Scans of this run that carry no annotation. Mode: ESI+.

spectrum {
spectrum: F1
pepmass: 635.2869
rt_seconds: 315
| m/z | rel_int |
| ---: | ---: |
| 141.926 | 65 |
| 193.105 | 62 |
| 235.086 | 75 |
| 255.124 | 72 |
| 259.167 | 91 |
| 260.180 | 72 |
| 265.177 | 65 |
| 319.190 | 72 |
| 321.111 | 999 |
| 321.201 | 148 |
| 322.112 | 461 |
| 323.112 | 137 |
| 337.103 | 305 |
| 366.132 | 75 |
| 539.297 | 70 |
| 559.279 | 65 |
| 560.276 | 83 |
| 573.014 | 65 |
}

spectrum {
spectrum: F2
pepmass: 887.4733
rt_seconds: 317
| m/z | rel_int |
| ---: | ---: |
| 111.044 | 402 |
| 155.070 | 631 |
| 156.072 | 356 |
| 166.079 | 310 |
| 221.148 | 333 |
| 223.131 | 471 |
| 281.148 | 310 |
| 339.067 | 344 |
| 589.850 | 344 |
| 616.638 | 322 |
| 687.329 | 322 |
| 799.336 | 356 |
| 866.411 | 505 |
| 867.417 | 563 |
| 883.437 | 999 |
| 883.533 | 333 |
| 884.440 | 838 |
| 885.384 | 448 |
}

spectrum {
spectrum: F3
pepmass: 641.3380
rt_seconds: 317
| m/z | rel_int |
| ---: | ---: |
| 105.043 | 355 |
| 105.069 | 411 |
| 117.068 | 322 |
| 128.063 | 367 |
| 129.071 | 344 |
| 133.102 | 821 |
| 142.077 | 522 |
| 143.084 | 311 |
| 157.100 | 666 |
| 195.136 | 433 |
| 199.066 | 367 |
| 199.146 | 999 |
| 202.979 | 311 |
| 261.110 | 489 |
| 319.188 | 400 |
| 502.810 | 333 |
| 581.255 | 466 |
| 639.403 | 433 |
}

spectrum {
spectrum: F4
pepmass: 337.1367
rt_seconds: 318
| m/z | rel_int |
| ---: | ---: |
| 117.897 | 72 |
| 145.100 | 79 |
| 148.977 | 75 |
| 167.118 | 72 |
| 187.081 | 68 |
| 191.138 | 72 |
| 193.197 | 93 |
| 209.112 | 68 |
| 221.122 | 82 |
| 235.125 | 86 |
| 243.212 | 82 |
| 277.139 | 68 |
| 290.187 | 97 |
| 313.048 | 72 |
| 327.090 | 72 |
| 327.234 | 79 |
| 335.133 | 75 |
| 335.218 | 999 |
}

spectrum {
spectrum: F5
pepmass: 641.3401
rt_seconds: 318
| m/z | rel_int |
| ---: | ---: |
| 99.041 | 482 |
| 105.033 | 446 |
| 133.102 | 749 |
| 136.089 | 482 |
| 139.076 | 446 |
| 145.099 | 624 |
| 146.106 | 589 |
| 147.078 | 446 |
| 156.093 | 464 |
| 167.079 | 446 |
| 200.159 | 446 |
| 227.129 | 517 |
| 282.277 | 999 |
| 335.219 | 731 |
| 448.926 | 446 |
| 465.282 | 446 |
| 521.250 | 464 |
| 581.255 | 571 |
}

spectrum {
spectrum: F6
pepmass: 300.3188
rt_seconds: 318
| m/z | rel_int |
| ---: | ---: |
| 95.082 | 51 |
| 116.998 | 45 |
| 135.114 | 51 |
| 137.130 | 45 |
| 141.060 | 45 |
| 151.142 | 45 |
| 205.160 | 51 |
| 235.086 | 45 |
| 238.245 | 51 |
| 252.272 | 195 |
| 253.273 | 83 |
| 258.255 | 65 |
| 264.267 | 193 |
| 269.118 | 45 |
| 281.138 | 47 |
| 282.278 | 999 |
| 283.283 | 360 |
| 284.288 | 49 |
}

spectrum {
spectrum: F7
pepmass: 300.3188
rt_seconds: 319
| m/z | rel_int |
| ---: | ---: |
| 104.061 | 68 |
| 124.123 | 59 |
| 153.929 | 65 |
| 161.090 | 70 |
| 175.146 | 65 |
| 177.115 | 62 |
| 211.206 | 70 |
| 252.264 | 98 |
| 253.273 | 68 |
| 257.254 | 65 |
| 264.273 | 84 |
| 278.053 | 62 |
| 281.211 | 62 |
| 282.075 | 62 |
| 282.279 | 999 |
| 283.208 | 62 |
| 283.284 | 265 |
| 284.287 | 113 |
}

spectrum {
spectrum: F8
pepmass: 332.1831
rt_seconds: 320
| m/z | rel_int |
| ---: | ---: |
| 95.088 | 63 |
| 105.033 | 239 |
| 106.034 | 88 |
| 131.087 | 60 |
| 135.052 | 63 |
| 137.009 | 65 |
| 140.152 | 63 |
| 149.059 | 999 |
| 150.062 | 179 |
| 161.139 | 86 |
| 201.161 | 63 |
| 227.128 | 58 |
| 263.083 | 65 |
| 277.214 | 86 |
| 289.165 | 58 |
| 312.049 | 60 |
| 330.168 | 81 |
| 332.184 | 72 |
}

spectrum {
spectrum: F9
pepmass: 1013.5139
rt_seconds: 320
| m/z | rel_int |
| ---: | ---: |
| 105.072 | 457 |
| 167.094 | 559 |
| 179.086 | 525 |
| 183.115 | 440 |
| 195.113 | 491 |
| 201.128 | 474 |
| 219.114 | 626 |
| 221.127 | 711 |
| 253.160 | 593 |
| 261.158 | 474 |
| 331.204 | 610 |
| 391.226 | 575 |
| 451.245 | 762 |
| 533.259 | 559 |
| 593.268 | 999 |
| 653.302 | 508 |
| 713.302 | 491 |
| 773.339 | 626 |
}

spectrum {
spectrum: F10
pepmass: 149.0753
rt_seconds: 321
| m/z | rel_int |
| ---: | ---: |
| 105.010 | 82 |
| 105.034 | 999 |
| 105.071 | 76 |
| 106.036 | 146 |
| 108.060 | 76 |
| 121.072 | 103 |
| 131.864 | 58 |
}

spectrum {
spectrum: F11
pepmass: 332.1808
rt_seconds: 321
| m/z | rel_int |
| ---: | ---: |
| 105.034 | 220 |
| 106.036 | 24 |
| 149.060 | 999 |
| 150.063 | 104 |
}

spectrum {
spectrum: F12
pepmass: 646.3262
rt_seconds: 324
| m/z | rel_int |
| ---: | ---: |
| 105.033 | 126 |
| 149.060 | 683 |
| 150.062 | 71 |
| 315.123 | 270 |
| 316.127 | 67 |
| 317.128 | 26 |
| 332.151 | 78 |
| 333.150 | 17 |
| 337.105 | 999 |
}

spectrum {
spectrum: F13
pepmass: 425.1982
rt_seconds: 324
| m/z | rel_int |
| ---: | ---: |
| 105.031 | 589 |
| 109.100 | 589 |
| 135.121 | 615 |
| 137.058 | 717 |
| 144.092 | 512 |
| 149.059 | 999 |
| 197.010 | 512 |
| 199.167 | 615 |
| 261.158 | 538 |
| 262.107 | 538 |
| 289.186 | 589 |
| 294.020 | 538 |
| 334.092 | 589 |
| 369.308 | 794 |
| 387.195 | 538 |
| 393.239 | 564 |
| 393.270 | 538 |
| 423.220 | 692 |
}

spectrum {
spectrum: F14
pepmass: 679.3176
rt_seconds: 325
| m/z | rel_int |
| ---: | ---: |
| 183.134 | 26 |
| 189.008 | 21 |
| 203.149 | 20 |
| 211.090 | 22 |
| 216.777 | 19 |
| 226.039 | 22 |
| 233.151 | 21 |
| 331.191 | 21 |
| 337.106 | 427 |
| 338.110 | 62 |
| 339.111 | 30 |
| 341.242 | 21 |
| 352.711 | 21 |
| 365.136 | 999 |
| 366.142 | 248 |
| 367.137 | 32 |
| 439.223 | 22 |
| 512.243 | 20 |
}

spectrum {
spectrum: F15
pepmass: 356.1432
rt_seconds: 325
| m/z | rel_int |
| ---: | ---: |
| 101.947 | 47 |
| 105.033 | 217 |
| 111.080 | 52 |
| 137.130 | 36 |
| 141.162 | 41 |
| 149.059 | 999 |
| 150.063 | 40 |
| 163.074 | 62 |
| 205.021 | 35 |
| 229.122 | 40 |
| 247.087 | 40 |
| 265.037 | 45 |
| 267.049 | 74 |
| 274.188 | 38 |
| 295.170 | 38 |
| 305.204 | 38 |
| 341.267 | 38 |
| 345.131 | 43 |
}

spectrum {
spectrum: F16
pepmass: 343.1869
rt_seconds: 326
| m/z | rel_int |
| ---: | ---: |
| 105.033 | 208 |
| 106.042 | 46 |
| 149.060 | 86 |
| 156.090 | 53 |
| 161.097 | 46 |
| 162.924 | 53 |
| 163.075 | 999 |
| 164.079 | 170 |
| 237.182 | 50 |
| 251.063 | 57 |
| 267.022 | 53 |
| 270.192 | 46 |
| 319.145 | 46 |
| 323.229 | 46 |
| 334.183 | 46 |
| 340.255 | 116 |
| 341.180 | 88 |
| 341.262 | 175 |
}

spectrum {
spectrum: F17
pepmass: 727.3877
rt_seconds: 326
| m/z | rel_int |
| ---: | ---: |
| 105.069 | 500 |
| 109.062 | 355 |
| 117.070 | 421 |
| 143.085 | 579 |
| 144.091 | 381 |
| 183.115 | 500 |
| 199.069 | 394 |
| 225.159 | 486 |
| 226.168 | 526 |
| 331.126 | 368 |
| 337.096 | 394 |
| 338.099 | 355 |
| 402.283 | 355 |
| 411.239 | 999 |
| 411.680 | 355 |
| 487.225 | 684 |
| 547.249 | 447 |
| 647.322 | 408 |
}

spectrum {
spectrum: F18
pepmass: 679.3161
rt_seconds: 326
| m/z | rel_int |
| ---: | ---: |
| 105.035 | 29 |
| 105.068 | 22 |
| 119.085 | 22 |
| 174.132 | 24 |
| 307.082 | 26 |
| 337.105 | 421 |
| 338.110 | 132 |
| 339.111 | 26 |
| 345.201 | 27 |
| 361.235 | 48 |
| 362.230 | 33 |
| 365.137 | 999 |
| 366.138 | 204 |
| 367.141 | 100 |
| 368.146 | 27 |
| 392.214 | 23 |
| 479.311 | 23 |
| 659.467 | 26 |
}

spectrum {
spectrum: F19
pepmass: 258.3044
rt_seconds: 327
| m/z | rel_int |
| ---: | ---: |
| 92.057 | 165 |
| 105.031 | 297 |
| 106.037 | 413 |
| 116.020 | 173 |
| 125.097 | 561 |
| 143.110 | 182 |
| 163.077 | 999 |
| 164.081 | 215 |
| 171.101 | 173 |
| 183.175 | 165 |
| 189.115 | 165 |
| 194.093 | 173 |
| 214.173 | 264 |
| 216.104 | 206 |
| 223.163 | 165 |
| 237.126 | 206 |
| 240.272 | 380 |
| 256.265 | 198 |
}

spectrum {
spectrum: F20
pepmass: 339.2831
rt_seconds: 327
| m/z | rel_int |
| ---: | ---: |
| 105.034 | 14 |
| 125.090 | 12 |
| 131.971 | 11 |
| 141.091 | 11 |
| 156.043 | 11 |
| 163.077 | 24 |
| 193.125 | 10 |
| 237.114 | 10 |
| 244.258 | 10 |
| 247.115 | 10 |
| 269.060 | 12 |
| 274.082 | 10 |
| 294.675 | 11 |
| 304.163 | 10 |
| 313.667 | 12 |
| 337.105 | 999 |
| 337.207 | 16 |
| 337.235 | 22 |
}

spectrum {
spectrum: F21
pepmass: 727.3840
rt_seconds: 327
| m/z | rel_int |
| ---: | ---: |
| 91.056 | 367 |
| 117.071 | 999 |
| 119.086 | 482 |
| 131.086 | 367 |
| 137.094 | 344 |
| 141.070 | 425 |
| 145.100 | 448 |
| 156.092 | 367 |
| 169.104 | 597 |
| 172.126 | 356 |
| 183.112 | 448 |
| 196.135 | 390 |
| 225.162 | 574 |
| 338.109 | 609 |
| 578.648 | 333 |
| 724.368 | 367 |
| 725.225 | 344 |
| 725.410 | 344 |
}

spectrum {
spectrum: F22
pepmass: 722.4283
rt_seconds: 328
| m/z | rel_int |
| ---: | ---: |
| 107.086 | 210 |
| 131.084 | 318 |
| 155.083 | 278 |
| 157.101 | 272 |
| 181.101 | 238 |
| 183.110 | 216 |
| 184.126 | 199 |
| 225.164 | 340 |
| 285.183 | 579 |
| 338.101 | 193 |
| 345.203 | 613 |
| 346.226 | 233 |
| 347.216 | 199 |
| 405.230 | 352 |
| 525.256 | 227 |
| 645.309 | 999 |
| 646.319 | 477 |
| 647.319 | 261 |
}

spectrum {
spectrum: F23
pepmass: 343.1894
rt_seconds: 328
| m/z | rel_int |
| ---: | ---: |
| 105.034 | 425 |
| 106.035 | 49 |
| 135.119 | 78 |
| 163.076 | 999 |
| 164.080 | 266 |
| 165.127 | 49 |
| 183.029 | 49 |
| 195.053 | 54 |
| 197.133 | 56 |
| 207.178 | 66 |
| 213.086 | 56 |
| 227.170 | 54 |
| 248.173 | 52 |
| 257.231 | 56 |
| 295.098 | 66 |
| 308.038 | 59 |
| 311.218 | 63 |
| 311.250 | 59 |
}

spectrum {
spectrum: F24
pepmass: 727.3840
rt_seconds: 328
| m/z | rel_int |
| ---: | ---: |
| 121.102 | 999 |
| 128.061 | 375 |
| 155.081 | 416 |
| 183.118 | 458 |
| 225.164 | 486 |
| 226.137 | 375 |
| 337.108 | 416 |
| 367.027 | 375 |
| 378.949 | 375 |
| 416.062 | 666 |
| 474.947 | 375 |
| 487.243 | 541 |
| 495.215 | 375 |
| 645.317 | 597 |
| 646.302 | 375 |
| 647.301 | 458 |
| 724.433 | 430 |
| 725.328 | 375 |
}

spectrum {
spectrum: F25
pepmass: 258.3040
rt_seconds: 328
| m/z | rel_int |
| ---: | ---: |
| 105.032 | 413 |
| 116.998 | 282 |
| 117.091 | 239 |
| 128.063 | 217 |
| 133.104 | 282 |
| 135.045 | 228 |
| 145.100 | 206 |
| 161.135 | 228 |
| 163.076 | 999 |
| 164.077 | 206 |
| 174.852 | 272 |
| 191.059 | 217 |
| 207.113 | 250 |
| 207.184 | 217 |
| 240.155 | 206 |
| 240.265 | 445 |
| 241.133 | 272 |
}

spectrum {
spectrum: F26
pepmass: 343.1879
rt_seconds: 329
| m/z | rel_int |
| ---: | ---: |
| 105.033 | 464 |
| 106.034 | 77 |
| 106.056 | 43 |
| 129.021 | 39 |
| 130.078 | 37 |
| 146.996 | 43 |
| 147.993 | 39 |
| 163.075 | 999 |
| 164.079 | 105 |
| 201.040 | 48 |
| 221.163 | 39 |
| 267.003 | 43 |
| 275.116 | 43 |
| 291.214 | 46 |
| 301.064 | 41 |
| 306.101 | 43 |
| 326.306 | 39 |
| 337.177 | 48 |
}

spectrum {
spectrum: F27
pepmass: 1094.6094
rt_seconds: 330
| m/z | rel_int |
| ---: | ---: |
| 91.057 | 533 |
| 95.048 | 633 |
| 110.072 | 699 |
| 117.071 | 999 |
| 139.076 | 766 |
| 205.101 | 749 |
| 217.113 | 716 |
| 221.127 | 583 |
| 231.120 | 916 |
| 298.153 | 583 |
| 357.227 | 599 |
| 417.242 | 816 |
| 418.249 | 550 |
| 477.269 | 832 |
| 679.316 | 566 |
| 859.384 | 849 |
| 920.389 | 699 |
| 957.425 | 683 |
}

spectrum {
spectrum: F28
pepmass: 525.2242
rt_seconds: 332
| m/z | rel_int |
| ---: | ---: |
| 99.045 | 483 |
| 125.064 | 383 |
| 143.100 | 366 |
| 151.111 | 416 |
| 174.072 | 366 |
| 196.132 | 433 |
| 209.086 | 383 |
| 225.071 | 383 |
| 233.081 | 400 |
| 233.121 | 449 |
| 261.113 | 533 |
| 288.169 | 400 |
| 296.726 | 366 |
| 389.184 | 383 |
| 399.195 | 516 |
| 475.402 | 433 |
| 505.353 | 999 |
| 523.324 | 533 |
}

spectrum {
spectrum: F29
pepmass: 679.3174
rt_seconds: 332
| m/z | rel_int |
| ---: | ---: |
| 105.034 | 29 |
| 109.098 | 31 |
| 153.092 | 30 |
| 227.055 | 31 |
| 253.147 | 27 |
| 283.082 | 29 |
| 302.210 | 28 |
| 310.184 | 27 |
| 337.104 | 397 |
| 337.809 | 31 |
| 338.104 | 161 |
| 349.224 | 33 |
| 365.135 | 999 |
| 366.139 | 261 |
| 367.151 | 36 |
| 409.207 | 29 |
| 503.340 | 28 |
| 677.422 | 35 |
}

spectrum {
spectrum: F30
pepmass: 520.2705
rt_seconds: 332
| m/z | rel_int |
| ---: | ---: |
| 99.044 | 116 |
| 105.035 | 410 |
| 117.096 | 116 |
| 149.059 | 999 |
| 150.064 | 213 |
| 163.077 | 178 |
| 184.075 | 135 |
| 193.088 | 329 |
| 293.101 | 639 |
| 294.102 | 128 |
| 337.125 | 527 |
| 360.273 | 159 |
| 365.136 | 108 |
| 469.339 | 143 |
| 485.293 | 112 |
| 498.499 | 163 |
| 502.328 | 132 |
| 517.300 | 147 |
}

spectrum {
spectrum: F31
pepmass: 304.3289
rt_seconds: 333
| m/z | rel_int |
| ---: | ---: |
| 95.090 | 396 |
| 109.104 | 412 |
| 113.058 | 460 |
| 148.112 | 333 |
| 174.117 | 396 |
| 184.039 | 460 |
| 189.142 | 349 |
| 202.127 | 396 |
| 212.237 | 999 |
| 213.242 | 396 |
| 213.981 | 428 |
| 215.024 | 333 |
| 219.136 | 428 |
| 232.123 | 333 |
| 239.234 | 396 |
| 253.159 | 428 |
| 263.906 | 396 |
| 276.157 | 333 |
}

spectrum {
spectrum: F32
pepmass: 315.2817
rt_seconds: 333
| m/z | rel_int |
| ---: | ---: |
| 105.034 | 294 |
| 127.113 | 52 |
| 141.129 | 34 |
| 149.059 | 999 |
| 150.061 | 115 |
| 151.112 | 33 |
| 169.122 | 36 |
| 171.113 | 34 |
| 189.110 | 41 |
| 195.050 | 34 |
| 229.083 | 40 |
| 245.229 | 64 |
| 253.251 | 65 |
| 261.214 | 69 |
| 279.228 | 118 |
| 280.235 | 45 |
| 281.248 | 40 |
| 299.253 | 37 |
}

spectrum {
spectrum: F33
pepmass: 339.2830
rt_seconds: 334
| m/z | rel_int |
| ---: | ---: |
| 94.104 | 31 |
| 105.033 | 29 |
| 119.089 | 33 |
| 121.002 | 29 |
| 123.113 | 28 |
| 125.102 | 32 |
| 128.063 | 33 |
| 163.077 | 75 |
| 209.048 | 28 |
| 209.123 | 28 |
| 231.212 | 31 |
| 240.232 | 32 |
| 278.175 | 28 |
| 287.133 | 32 |
| 298.015 | 39 |
| 323.211 | 34 |
| 337.104 | 999 |
| 337.235 | 114 |
}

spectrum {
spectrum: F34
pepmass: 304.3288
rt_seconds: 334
| m/z | rel_int |
| ---: | ---: |
| 91.057 | 999 |
| 113.060 | 883 |
| 135.117 | 807 |
| 136.921 | 845 |
| 149.096 | 845 |
| 158.066 | 922 |
| 212.241 | 845 |
| 213.011 | 960 |
| 213.243 | 845 |
| 251.015 | 730 |
| 261.106 | 769 |
| 265.163 | 769 |
| 281.038 | 730 |
| 286.278 | 807 |
| 287.194 | 845 |
| 289.185 | 576 |
| 295.115 | 730 |
}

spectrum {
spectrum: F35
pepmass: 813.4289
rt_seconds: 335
| m/z | rel_int |
| ---: | ---: |
| 91.054 | 544 |
| 95.085 | 322 |
| 105.070 | 278 |
| 128.072 | 278 |
| 141.073 | 289 |
| 168.096 | 333 |
| 185.128 | 278 |
| 209.130 | 622 |
| 251.180 | 999 |
| 393.140 | 289 |
| 513.233 | 466 |
| 546.063 | 344 |
| 649.166 | 289 |
| 763.297 | 300 |
| 763.797 | 433 |
| 809.388 | 333 |
| 810.475 | 311 |
| 811.469 | 500 |
}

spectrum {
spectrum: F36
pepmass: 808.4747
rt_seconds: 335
| m/z | rel_int |
| ---: | ---: |
| 105.069 | 239 |
| 145.103 | 228 |
| 167.087 | 286 |
| 169.100 | 210 |
| 251.184 | 304 |
| 252.181 | 199 |
| 371.221 | 672 |
| 431.242 | 467 |
| 432.243 | 286 |
| 491.263 | 333 |
| 492.263 | 204 |
| 551.296 | 228 |
| 671.340 | 187 |
| 672.326 | 228 |
| 693.302 | 193 |
| 731.347 | 999 |
| 732.359 | 269 |
| 733.381 | 239 |
}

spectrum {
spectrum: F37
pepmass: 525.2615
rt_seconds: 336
| m/z | rel_int |
| ---: | ---: |
| 95.088 | 696 |
| 122.067 | 666 |
| 143.103 | 757 |
| 157.080 | 848 |
| 165.056 | 696 |
| 211.840 | 726 |
| 227.146 | 817 |
| 248.060 | 999 |
| 257.157 | 726 |
| 261.112 | 757 |
| 305.166 | 817 |
| 327.129 | 787 |
| 329.273 | 787 |
| 337.110 | 696 |
| 366.174 | 696 |
| 464.219 | 757 |
| 481.215 | 908 |
| 523.328 | 726 |
}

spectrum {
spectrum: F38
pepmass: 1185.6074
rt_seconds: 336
| m/z | rel_int |
| ---: | ---: |
| 181.103 | 697 |
| 245.140 | 723 |
| 259.125 | 486 |
| 259.154 | 500 |
| 563.300 | 657 |
| 564.311 | 500 |
| 826.383 | 473 |
| 886.400 | 473 |
| 887.386 | 434 |
| 945.405 | 723 |
| 946.407 | 644 |
| 1005.433 | 513 |
| 1006.446 | 684 |
| 1065.451 | 775 |
| 1066.437 | 999 |
| 1125.486 | 907 |
| 1181.518 | 907 |
| 1182.547 | 657 |
}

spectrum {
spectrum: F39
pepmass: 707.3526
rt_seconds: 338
| m/z | rel_int |
| ---: | ---: |
| 125.088 | 71 |
| 141.062 | 65 |
| 163.072 | 71 |
| 179.001 | 116 |
| 195.086 | 92 |
| 246.160 | 74 |
| 259.019 | 86 |
| 337.094 | 140 |
| 365.137 | 999 |
| 366.138 | 384 |
| 369.977 | 77 |
| 383.191 | 71 |
| 444.149 | 77 |
| 479.272 | 71 |
| 549.292 | 77 |
| 601.730 | 71 |
| 676.488 | 77 |
| 679.247 | 68 |
}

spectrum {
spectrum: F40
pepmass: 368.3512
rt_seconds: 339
| m/z | rel_int |
| ---: | ---: |
| 106.052 | 74 |
| 106.084 | 152 |
| 109.106 | 71 |
| 135.121 | 74 |
| 141.107 | 74 |
| 165.094 | 81 |
| 184.099 | 100 |
| 203.101 | 71 |
| 219.022 | 74 |
| 277.216 | 129 |
| 307.262 | 391 |
| 308.267 | 226 |
| 323.690 | 74 |
| 328.180 | 78 |
| 333.170 | 78 |
| 352.272 | 87 |
| 365.136 | 171 |
| 366.138 | 999 |
}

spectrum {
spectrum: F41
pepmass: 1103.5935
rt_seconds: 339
| m/z | rel_int |
| ---: | ---: |
| 157.063 | 423 |
| 183.121 | 372 |
| 253.156 | 390 |
| 259.141 | 372 |
| 273.155 | 457 |
| 311.181 | 406 |
| 368.306 | 406 |
| 373.246 | 390 |
| 489.243 | 390 |
| 739.340 | 406 |
| 847.852 | 491 |
| 859.380 | 406 |
| 919.417 | 474 |
| 920.397 | 406 |
| 1073.174 | 390 |
| 1083.581 | 423 |
| 1100.456 | 999 |
| 1101.455 | 694 |
}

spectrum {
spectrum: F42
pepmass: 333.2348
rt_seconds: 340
| m/z | rel_int |
| ---: | ---: |
| 93.067 | 31 |
| 105.033 | 170 |
| 106.036 | 31 |
| 111.117 | 36 |
| 119.902 | 31 |
| 124.017 | 31 |
| 149.059 | 999 |
| 150.062 | 110 |
| 151.066 | 35 |
| 177.957 | 31 |
| 179.147 | 31 |
| 223.068 | 32 |
| 274.112 | 32 |
| 291.157 | 32 |
| 292.148 | 33 |
| 310.153 | 36 |
| 323.690 | 33 |
| 331.260 | 32 |
}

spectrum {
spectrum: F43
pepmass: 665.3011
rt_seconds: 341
| m/z | rel_int |
| ---: | ---: |
| 123.080 | 64 |
| 223.071 | 64 |
| 246.066 | 69 |
| 249.120 | 64 |
| 275.176 | 64 |
| 284.190 | 64 |
| 291.190 | 80 |
| 295.146 | 64 |
| 305.058 | 69 |
| 337.102 | 402 |
| 338.111 | 125 |
| 351.122 | 999 |
| 352.121 | 350 |
| 365.141 | 83 |
| 373.139 | 75 |
| 552.223 | 75 |
| 607.175 | 69 |
| 642.724 | 78 |
}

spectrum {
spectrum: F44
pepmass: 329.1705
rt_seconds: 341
| m/z | rel_int |
| ---: | ---: |
| 105.034 | 218 |
| 105.072 | 41 |
| 119.048 | 340 |
| 149.059 | 999 |
| 150.064 | 110 |
| 153.991 | 45 |
| 155.111 | 49 |
| 161.123 | 43 |
| 163.075 | 452 |
| 165.132 | 53 |
| 171.100 | 41 |
| 229.125 | 49 |
| 259.205 | 61 |
| 278.169 | 47 |
| 293.208 | 85 |
| 296.298 | 43 |
| 305.027 | 45 |
| 327.270 | 47 |
}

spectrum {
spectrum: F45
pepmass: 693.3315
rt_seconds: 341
| m/z | rel_int |
| ---: | ---: |
| 185.012 | 85 |
| 215.025 | 92 |
| 253.140 | 81 |
| 256.154 | 102 |
| 257.106 | 85 |
| 275.160 | 81 |
| 289.686 | 95 |
| 351.120 | 999 |
| 352.125 | 236 |
| 353.077 | 194 |
| 358.116 | 85 |
| 365.136 | 777 |
| 366.141 | 258 |
| 367.141 | 169 |
| 377.222 | 85 |
| 430.743 | 102 |
| 642.134 | 88 |
| 691.414 | 120 |
}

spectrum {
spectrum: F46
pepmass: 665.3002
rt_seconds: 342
| m/z | rel_int |
| ---: | ---: |
| 109.067 | 54 |
| 166.056 | 43 |
| 233.190 | 43 |
| 293.209 | 41 |
| 337.105 | 999 |
| 338.105 | 343 |
| 339.103 | 93 |
| 351.120 | 938 |
| 352.124 | 282 |
| 353.128 | 93 |
| 361.173 | 48 |
| 386.186 | 47 |
| 507.264 | 43 |
| 560.401 | 45 |
| 604.865 | 43 |
| 607.249 | 45 |
| 635.391 | 45 |
| 663.405 | 68 |
}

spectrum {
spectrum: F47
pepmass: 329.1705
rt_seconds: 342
| m/z | rel_int |
| ---: | ---: |
| 91.054 | 119 |
| 105.034 | 275 |
| 106.038 | 60 |
| 119.049 | 205 |
| 137.091 | 44 |
| 149.060 | 999 |
| 163.075 | 418 |
| 164.082 | 68 |
| 169.051 | 64 |
| 177.912 | 52 |
| 191.108 | 42 |
| 193.084 | 46 |
| 209.158 | 46 |
| 219.207 | 56 |
| 227.107 | 56 |
| 263.218 | 44 |
| 272.224 | 48 |
| 293.203 | 64 |
}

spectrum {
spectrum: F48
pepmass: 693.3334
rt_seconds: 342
| m/z | rel_int |
| ---: | ---: |
| 137.098 | 48 |
| 149.062 | 48 |
| 159.082 | 54 |
| 188.997 | 48 |
| 267.207 | 48 |
| 334.179 | 54 |
| 337.108 | 56 |
| 351.119 | 586 |
| 352.126 | 83 |
| 353.131 | 73 |
| 363.201 | 64 |
| 365.136 | 999 |
| 366.136 | 328 |
| 367.144 | 95 |
| 501.340 | 50 |
| 525.275 | 56 |
| 594.878 | 50 |
| 658.480 | 58 |
}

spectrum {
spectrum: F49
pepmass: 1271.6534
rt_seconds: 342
| m/z | rel_int |
| ---: | ---: |
| 155.083 | 377 |
| 209.131 | 333 |
| 469.282 | 366 |
| 589.313 | 433 |
| 649.347 | 355 |
| 971.426 | 477 |
| 1031.431 | 578 |
| 1032.464 | 389 |
| 1091.471 | 999 |
| 1092.469 | 333 |
| 1151.480 | 788 |
| 1152.495 | 633 |
| 1186.499 | 344 |
| 1211.502 | 800 |
| 1212.509 | 633 |
| 1213.525 | 344 |
| 1267.575 | 566 |
| 1268.571 | 699 |
}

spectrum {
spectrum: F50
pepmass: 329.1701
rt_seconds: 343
| m/z | rel_int |
| ---: | ---: |
| 91.055 | 53 |
| 105.032 | 228 |
| 113.094 | 49 |
| 119.049 | 151 |
| 120.052 | 41 |
| 137.095 | 49 |
| 149.059 | 999 |
| 163.075 | 266 |
| 164.077 | 45 |
| 167.043 | 47 |
| 186.138 | 47 |
| 218.125 | 49 |
| 243.171 | 43 |
| 261.109 | 41 |
| 267.048 | 41 |
| 302.195 | 47 |
| 312.179 | 55 |
| 327.180 | 49 |
}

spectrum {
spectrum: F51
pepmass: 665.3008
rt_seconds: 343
| m/z | rel_int |
| ---: | ---: |
| 177.112 | 109 |
| 186.108 | 55 |
| 247.099 | 57 |
| 279.224 | 52 |
| 321.246 | 55 |
| 335.175 | 57 |
| 337.105 | 790 |
| 338.109 | 62 |
| 339.112 | 90 |
| 351.122 | 999 |
| 352.125 | 209 |
| 353.123 | 81 |
| 390.267 | 55 |
| 526.765 | 57 |
| 569.393 | 59 |
| 632.872 | 55 |
| 645.029 | 57 |
| 662.393 | 74 |
}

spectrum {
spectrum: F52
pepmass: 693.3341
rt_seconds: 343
| m/z | rel_int |
| ---: | ---: |
| 127.993 | 94 |
| 137.095 | 102 |
| 163.084 | 98 |
| 163.125 | 120 |
| 183.121 | 94 |
| 337.099 | 102 |
| 351.121 | 871 |
| 352.129 | 218 |
| 365.134 | 999 |
| 366.140 | 320 |
| 377.236 | 107 |
| 483.354 | 98 |
| 522.826 | 94 |
| 531.242 | 98 |
| 556.843 | 98 |
| 558.256 | 132 |
| 647.429 | 115 |
| 689.378 | 98 |
}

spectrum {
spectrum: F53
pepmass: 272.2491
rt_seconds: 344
| m/z | rel_int |
| ---: | ---: |
| 90.055 | 450 |
| 91.058 | 88 |
| 93.068 | 73 |
| 95.086 | 174 |
| 105.002 | 60 |
| 106.042 | 57 |
| 109.102 | 296 |
| 110.105 | 99 |
| 123.117 | 139 |
| 155.105 | 60 |
| 158.954 | 53 |
| 165.162 | 86 |
| 166.171 | 77 |
| 183.175 | 999 |
| 184.178 | 278 |
| 185.179 | 77 |
| 226.951 | 57 |
| 254.207 | 115 |
}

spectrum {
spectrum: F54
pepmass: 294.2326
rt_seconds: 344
| m/z | rel_int |
| ---: | ---: |
| 109.099 | 814 |
| 133.107 | 888 |
| 137.100 | 999 |
| 144.034 | 851 |
| 145.110 | 888 |
| 152.117 | 999 |
| 171.100 | 851 |
| 183.064 | 814 |
| 195.175 | 814 |
| 235.171 | 851 |
| 237.230 | 814 |
| 249.223 | 851 |
| 250.166 | 962 |
| 257.147 | 851 |
| 265.215 | 925 |
| 276.191 | 925 |
| 283.687 | 962 |
| 292.204 | 851 |
}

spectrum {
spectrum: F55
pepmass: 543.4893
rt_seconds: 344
| m/z | rel_int |
| ---: | ---: |
| 90.054 | 48 |
| 95.100 | 48 |
| 107.054 | 54 |
| 109.101 | 113 |
| 208.081 | 50 |
| 271.734 | 59 |
| 272.221 | 999 |
| 272.314 | 50 |
| 273.223 | 186 |
| 284.190 | 50 |
| 332.195 | 48 |
| 337.105 | 66 |
| 356.225 | 54 |
| 407.737 | 48 |
| 489.506 | 50 |
| 498.503 | 52 |
| 505.364 | 50 |
| 509.375 | 57 |
}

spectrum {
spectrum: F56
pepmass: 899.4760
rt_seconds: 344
| m/z | rel_int |
| ---: | ---: |
| 117.067 | 474 |
| 118.080 | 440 |
| 168.091 | 677 |
| 172.121 | 440 |
| 193.100 | 660 |
| 223.149 | 457 |
| 273.165 | 711 |
| 316.184 | 440 |
| 331.165 | 457 |
| 338.220 | 576 |
| 479.250 | 559 |
| 539.265 | 999 |
| 599.289 | 914 |
| 600.291 | 576 |
| 659.310 | 576 |
| 764.878 | 457 |
| 779.341 | 694 |
| 895.426 | 830 |
}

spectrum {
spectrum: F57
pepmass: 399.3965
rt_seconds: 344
| m/z | rel_int |
| ---: | ---: |
| 95.086 | 15 |
| 144.988 | 14 |
| 159.080 | 14 |
| 163.115 | 14 |
| 225.110 | 14 |
| 241.247 | 15 |
| 256.205 | 16 |
| 259.163 | 14 |
| 293.216 | 17 |
| 296.295 | 999 |
| 296.334 | 31 |
| 297.297 | 222 |
| 298.296 | 23 |
| 310.170 | 19 |
| 311.185 | 23 |
| 334.124 | 16 |
| 369.232 | 14 |
| 397.278 | 20 |
}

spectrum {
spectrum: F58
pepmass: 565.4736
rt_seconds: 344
| m/z | rel_int |
| ---: | ---: |
| 97.101 | 100 |
| 109.104 | 96 |
| 159.085 | 104 |
| 217.122 | 112 |
| 261.116 | 121 |
| 289.114 | 108 |
| 293.172 | 104 |
| 294.204 | 999 |
| 295.205 | 325 |
| 306.226 | 104 |
| 325.176 | 112 |
| 330.124 | 112 |
| 335.667 | 100 |
| 355.689 | 108 |
| 356.188 | 104 |
| 399.214 | 108 |
| 479.420 | 142 |
| 563.355 | 300 |
}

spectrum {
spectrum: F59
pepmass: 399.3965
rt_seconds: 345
| m/z | rel_int |
| ---: | ---: |
| 105.031 | 11 |
| 117.069 | 11 |
| 143.112 | 11 |
| 224.144 | 10 |
| 263.086 | 10 |
| 296.076 | 11 |
| 296.295 | 999 |
| 297.298 | 186 |
| 298.306 | 17 |
| 348.196 | 10 |
| 352.173 | 11 |
| 379.309 | 14 |
| 380.115 | 10 |
}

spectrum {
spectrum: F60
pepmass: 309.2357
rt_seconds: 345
| m/z | rel_int |
| ---: | ---: |
| 108.091 | 52 |
| 123.042 | 73 |
| 133.063 | 46 |
| 133.100 | 44 |
| 147.116 | 50 |
| 167.103 | 44 |
| 191.155 | 46 |
| 193.122 | 999 |
| 193.164 | 50 |
| 194.125 | 145 |
| 203.146 | 50 |
| 212.031 | 44 |
| 213.130 | 46 |
| 215.182 | 48 |
| 249.145 | 50 |
| 277.096 | 46 |
| 291.197 | 121 |
| 293.209 | 86 |
}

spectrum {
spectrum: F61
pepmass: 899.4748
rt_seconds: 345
| m/z | rel_int |
| ---: | ---: |
| 117.069 | 772 |
| 129.075 | 565 |
| 131.084 | 659 |
| 141.069 | 753 |
| 143.085 | 603 |
| 167.085 | 829 |
| 180.091 | 641 |
| 221.134 | 753 |
| 277.195 | 942 |
| 337.214 | 904 |
| 479.244 | 999 |
| 539.255 | 885 |
| 583.349 | 716 |
| 598.793 | 622 |
| 819.436 | 603 |
| 847.545 | 565 |
| 847.880 | 659 |
| 895.428 | 678 |
}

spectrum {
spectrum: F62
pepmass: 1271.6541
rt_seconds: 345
| m/z | rel_int |
| ---: | ---: |
| 221.128 | 422 |
| 245.131 | 301 |
| 285.171 | 396 |
| 287.164 | 362 |
| 529.294 | 336 |
| 709.352 | 362 |
| 972.424 | 465 |
| 1031.447 | 362 |
| 1091.473 | 689 |
| 1092.460 | 680 |
| 1151.489 | 999 |
| 1152.496 | 482 |
| 1153.487 | 388 |
| 1211.517 | 982 |
| 1212.497 | 500 |
| 1213.511 | 379 |
| 1267.573 | 698 |
| 1268.584 | 586 |
}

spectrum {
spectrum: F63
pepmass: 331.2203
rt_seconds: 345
| m/z | rel_int |
| ---: | ---: |
| 105.033 | 286 |
| 106.034 | 51 |
| 119.050 | 29 |
| 119.083 | 30 |
| 121.100 | 30 |
| 123.075 | 37 |
| 125.093 | 29 |
| 137.100 | 41 |
| 142.058 | 41 |
| 149.060 | 999 |
| 150.062 | 86 |
| 155.105 | 31 |
| 159.075 | 29 |
| 215.050 | 29 |
| 221.133 | 29 |
| 235.049 | 33 |
| 239.231 | 33 |
| 253.184 | 34 |
}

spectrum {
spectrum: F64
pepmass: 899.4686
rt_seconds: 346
| m/z | rel_int |
| ---: | ---: |
| 98.979 | 634 |
| 131.087 | 828 |
| 173.135 | 658 |
| 209.130 | 999 |
| 210.135 | 755 |
| 225.162 | 634 |
| 397.233 | 731 |
| 419.209 | 804 |
| 440.273 | 707 |
| 479.230 | 731 |
| 480.787 | 755 |
| 510.435 | 658 |
| 541.501 | 658 |
| 599.296 | 707 |
| 603.057 | 658 |
| 626.526 | 780 |
| 896.420 | 682 |
| 897.378 | 902 |
}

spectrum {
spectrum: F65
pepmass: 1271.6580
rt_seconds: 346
| m/z | rel_int |
| ---: | ---: |
| 233.130 | 625 |
| 245.130 | 465 |
| 470.282 | 375 |
| 791.350 | 409 |
| 911.406 | 579 |
| 912.408 | 602 |
| 971.401 | 454 |
| 1031.443 | 431 |
| 1032.460 | 749 |
| 1091.478 | 681 |
| 1092.458 | 477 |
| 1093.462 | 409 |
| 1151.480 | 829 |
| 1152.484 | 647 |
| 1153.502 | 715 |
| 1211.507 | 999 |
| 1212.516 | 522 |
| 1267.574 | 443 |
}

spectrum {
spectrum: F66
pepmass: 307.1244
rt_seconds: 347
| m/z | rel_int |
| ---: | ---: |
| 105.034 | 142 |
| 106.037 | 92 |
| 107.084 | 136 |
| 109.028 | 77 |
| 125.097 | 106 |
| 135.080 | 173 |
| 153.091 | 181 |
| 163.076 | 476 |
| 165.091 | 229 |
| 171.104 | 111 |
| 177.126 | 123 |
| 179.102 | 83 |
| 205.157 | 90 |
| 245.190 | 152 |
| 263.202 | 188 |
| 273.185 | 202 |
| 291.195 | 999 |
| 292.200 | 142 |
}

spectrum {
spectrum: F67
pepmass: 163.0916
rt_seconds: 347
| m/z | rel_int |
| ---: | ---: |
| 103.054 | 60 |
| 105.034 | 999 |
| 105.076 | 47 |
| 106.037 | 147 |
| 108.023 | 50 |
| 126.971 | 60 |
| 147.120 | 55 |
| 160.074 | 60 |
}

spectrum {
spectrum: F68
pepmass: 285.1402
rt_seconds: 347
| m/z | rel_int |
| ---: | ---: |
| 93.067 | 61 |
| 105.033 | 497 |
| 107.084 | 72 |
| 123.084 | 66 |
| 149.006 | 66 |
| 151.078 | 72 |
| 151.115 | 75 |
| 159.115 | 58 |
| 163.075 | 999 |
| 164.077 | 115 |
| 165.086 | 58 |
| 173.056 | 58 |
| 206.201 | 64 |
| 219.201 | 69 |
| 224.073 | 61 |
| 235.202 | 150 |
| 247.239 | 69 |
| 283.034 | 64 |
}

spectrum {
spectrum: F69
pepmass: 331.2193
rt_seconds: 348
| m/z | rel_int |
| ---: | ---: |
| 105.033 | 290 |
| 128.985 | 45 |
| 133.982 | 36 |
| 149.060 | 999 |
| 150.063 | 96 |
| 189.172 | 40 |
| 199.142 | 43 |
| 204.051 | 53 |
| 243.211 | 36 |
| 247.090 | 41 |
| 251.097 | 41 |
| 267.269 | 41 |
| 271.219 | 45 |
| 272.183 | 41 |
| 289.156 | 81 |
| 300.119 | 38 |
| 311.225 | 38 |
| 313.290 | 38 |
}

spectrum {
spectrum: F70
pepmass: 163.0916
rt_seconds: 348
| m/z | rel_int |
| ---: | ---: |
| 91.053 | 39 |
| 95.045 | 37 |
| 105.033 | 999 |
| 106.036 | 142 |
| 117.985 | 37 |
| 123.075 | 47 |
| 141.980 | 45 |
| 142.023 | 41 |
| 143.994 | 45 |
}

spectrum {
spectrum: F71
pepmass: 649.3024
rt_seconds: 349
| m/z | rel_int |
| ---: | ---: |
| 131.087 | 63 |
| 149.060 | 54 |
| 189.044 | 39 |
| 199.125 | 38 |
| 251.138 | 38 |
| 291.156 | 39 |
| 333.213 | 42 |
| 336.226 | 51 |
| 337.105 | 999 |
| 338.107 | 277 |
| 365.133 | 420 |
| 366.137 | 73 |
| 367.135 | 51 |
| 429.724 | 42 |
| 466.728 | 38 |
| 467.368 | 44 |
| 498.694 | 45 |
| 647.409 | 55 |
}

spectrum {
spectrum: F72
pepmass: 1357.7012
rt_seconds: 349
| m/z | rel_int |
| ---: | ---: |
| 145.104 | 296 |
| 251.133 | 224 |
| 435.270 | 336 |
| 436.262 | 296 |
| 817.373 | 368 |
| 877.387 | 392 |
| 997.438 | 440 |
| 1057.454 | 368 |
| 1117.474 | 696 |
| 1177.502 | 575 |
| 1178.501 | 440 |
| 1179.526 | 240 |
| 1237.515 | 999 |
| 1238.524 | 527 |
| 1297.538 | 535 |
| 1298.544 | 408 |
| 1300.563 | 240 |
| 1354.619 | 288 |
}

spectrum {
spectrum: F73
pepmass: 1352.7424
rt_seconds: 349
| m/z | rel_int |
| ---: | ---: |
| 183.113 | 357 |
| 185.129 | 333 |
| 259.146 | 488 |
| 365.131 | 345 |
| 417.249 | 404 |
| 555.305 | 559 |
| 573.314 | 345 |
| 676.369 | 464 |
| 997.436 | 345 |
| 1117.497 | 452 |
| 1118.492 | 357 |
| 1178.498 | 345 |
| 1237.515 | 999 |
| 1238.472 | 333 |
| 1238.545 | 464 |
| 1297.532 | 594 |
| 1298.564 | 369 |
| 1299.541 | 345 |
}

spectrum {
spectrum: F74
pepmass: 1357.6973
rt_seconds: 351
| m/z | rel_int |
| ---: | ---: |
| 115.056 | 277 |
| 358.240 | 262 |
| 417.242 | 277 |
| 495.279 | 317 |
| 616.336 | 270 |
| 997.440 | 293 |
| 1058.439 | 270 |
| 1117.470 | 388 |
| 1118.478 | 309 |
| 1177.505 | 642 |
| 1178.511 | 341 |
| 1237.521 | 864 |
| 1238.521 | 357 |
| 1238.547 | 420 |
| 1239.527 | 270 |
| 1297.557 | 999 |
| 1298.538 | 325 |
| 1299.554 | 468 |
}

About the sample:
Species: Homo sapiens
MS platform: maXis
Preparation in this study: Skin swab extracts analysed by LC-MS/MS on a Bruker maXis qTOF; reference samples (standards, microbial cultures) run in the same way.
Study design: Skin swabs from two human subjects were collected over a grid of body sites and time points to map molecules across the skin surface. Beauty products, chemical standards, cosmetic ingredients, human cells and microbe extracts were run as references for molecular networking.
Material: skin swab
Data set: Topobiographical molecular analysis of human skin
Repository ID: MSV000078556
